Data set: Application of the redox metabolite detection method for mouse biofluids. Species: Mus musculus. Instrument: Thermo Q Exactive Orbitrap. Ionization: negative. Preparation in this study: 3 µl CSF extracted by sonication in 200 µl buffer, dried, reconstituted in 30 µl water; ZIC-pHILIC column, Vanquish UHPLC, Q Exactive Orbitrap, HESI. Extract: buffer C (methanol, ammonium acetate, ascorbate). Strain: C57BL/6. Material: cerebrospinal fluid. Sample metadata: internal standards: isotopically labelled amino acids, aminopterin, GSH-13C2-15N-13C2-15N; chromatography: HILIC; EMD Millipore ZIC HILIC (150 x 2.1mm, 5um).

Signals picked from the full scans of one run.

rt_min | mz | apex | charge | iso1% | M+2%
0.88 | 101.061 | 1.6e5 | - | - | -
0.88 | 128.036 | 1.3e5 | - | - | -
0.88 | 138.020 | 1.0e5 | - | - | -
0.91 | 128.997 | 7.7e4 | - | - | -
0.96 | 151.077 | 2.5e4 | - | - | -
0.98 | 235.171 | 7.7e4 | - | - | -
0.98 | 85.030 | 7.2e4 | - | - | -
0.98 | 93.019 | 3.9e4 | - | - | -
0.98 | 141.057 | 2.2e4 | - | - | -
0.98 | 166.024 | 2.2e4 | - | - | -
1.01 | 96.978 | 9.2e4 | - | - | -
1.01 | 311.181 | 2.0e4 | - | - | -
1.03 | 76.971 | 2.5e5 | - | - | -
1.06 | 166.055 | 2.0e5 | - | - | -
1.06 | 213.151 | 2.3e4 | - | - | -
1.06 | 167.039 | 2.3e4 | - | - | -
1.06 | 187.062 | 2.0e4 | - | - | -
1.06 | 127.004 | 2.0e4 | - | - | -
1.08 | 297.048 | 1.2e5 | - | - | -
1.08 | 268.238 | 2.3e4 | - | - | -
1.11 | 206.950 | 1.3e5 | - | - | -
1.11 | 140.979 | 1.0e5 | - | - | -
1.11 | 459.328 | 9.4e4 | - | - | -
1.11 | 394.968 | 6.0e4 | - | - | -
1.11 | 194.941 | 2.5e4 | - | - | -
1.11 | 236.097 | 2.3e4 | - | - | -
1.11 | 105.056 | 2.3e4 | - | - | -
1.13 | 177.093 | 1.8e5 | - | - | -
1.13 | 95.981 | 1.4e5 | - | - | -
1.13 | 96.978 | 8.4e4 | - | - | -
1.13 | 280.237 | 6.5e4 | - | - | -
1.13 | 113.036 | 2.0e4 | - | - | -
1.16 | 101.061 | 1.6e5 | - | - | -
1.16 | 115.041 | 9.9e4 | - | - | -
1.16 | 161.046 | 2.9e4 | - | - | -
1.16 | 126.020 | 2.2e4 | - | - | -
1.16 | 125.061 | 2.1e4 | - | - | -
1.16 | 125.098 | 2.1e4 | - | - | -
1.16 | 251.203 | 2.0e4 | - | - | -
1.16 | 94.977 | 2.0e4 | - | - | -
1.21 | 76.970 | 2.3e5 | - | - | -
1.21 | 135.031 | 1.9e5 | - | - | -
1.21 | 180.035 | 2.3e4 | - | - | -
1.23 | 122.968 | 1.1e5 | - | - | -
1.23 | 114.937 | 6.1e4 | - | - | -
1.23 | 360.889 | 4.6e4 | - | - | -
1.23 | 122.033 | 3.0e4 | - | - | -
1.23 | 321.213 | 2.9e4 | - | - | -
1.23 | 138.057 | 2.5e4 | - | - | -
1.23 | 313.177 | 2.2e4 | - | - | -
1.23 | 699.487 | 2.1e4 | - | - | -
1.26 | 93.019 | 3.6e4 | - | - | -
1.26 | 94.978 | 2.9e4 | - | - | -
1.29 | 276.933 | 4.5e4 | - | - | -
1.29 | 297.919 | 2.5e4 | - | - | -
1.29 | 249.173 | 2.0e4 | - | - | -
1.34 | 101.061 | 1.6e5 | - | - | -
1.34 | 117.020 | 1.5e5 | - | - | -
1.34 | 128.036 | 1.2e5 | - | - | -
1.34 | 73.030 | 6.6e4 | - | - | -
1.34 | 163.078 | 2.2e4 | - | - | -
1.36 | 153.997 | 8.2e4 | - | - | -
1.39 | 267.233 | 1.0e5 | - | - | -
1.39 | 200.174 | 7.5e4 | - | - | -
1.39 | 267.145 | 2.3e4 | - | - | -
1.39 | 126.020 | 2.0e4 | - | - | -
1.44 | 95.981 | 1.4e5 | - | - | -
1.44 | 83.014 | 2.5e4 | - | - | -
1.44 | 133.066 | 2.3e4 | - | - | -
1.46 | 89.025 | 2.3e5 | - | - | -
1.46 | 381.233 | 2.4e4 | - | - | -
1.46 | 132.868 | 2.4e4 | - | - | -
1.46 | 212.076 | 2.1e4 | - | - | -
1.49 | 166.958 | 2.4e4 | - | - | -
1.49 | 465.305 | 2.4e4 | 1 | 26 | -
1.49 | 151.077 | 2.3e4 | - | - | -
1.51 | 96.978 | 9.4e4 | - | - | -
1.51 | 165.998 | 2.4e4 | - | - | -
1.54 | 221.155 | 2.1e4 | - | - | -
1.54 | 149.061 | 2.1e4 | - | - | -
1.56 | 166.055 | 2.0e5 | - | - | -
1.58 | 460.332 | 2.8e4 | - | - | -
1.59 | 73.030 | 6.4e4 | - | - | -
1.59 | 180.034 | 2.9e4 | - | - | -
1.59 | 262.153 | 2.5e4 | - | - | -
1.59 | 100.041 | 2.4e4 | - | - | -
1.61 | 121.041 | 2.2e4 | - | - | -
1.61 | 166.023 | 2.1e4 | - | - | -
1.64 | 394.967 | 3.6e4 | - | - | -
1.64 | 255.247 | 2.0e4 | - | - | -
1.66 | 129.093 | 1.5e5 | - | - | -
1.66 | 96.978 | 8.9e4 | - | - | -
1.69 | 76.970 | 2.2e5 | - | - | -
1.69 | 89.025 | 2.0e5 | - | - | -
1.69 | 93.019 | 2.8e4 | - | - | -
1.69 | 125.901 | 2.6e4 | - | - | -
1.69 | 465.307 | 2.4e4 | - | - | -
1.71 | 147.031 | 9.5e4 | - | - | -
1.71 | 138.020 | 8.7e4 | - | - | -
1.71 | 282.912 | 2.8e4 | - | - | -
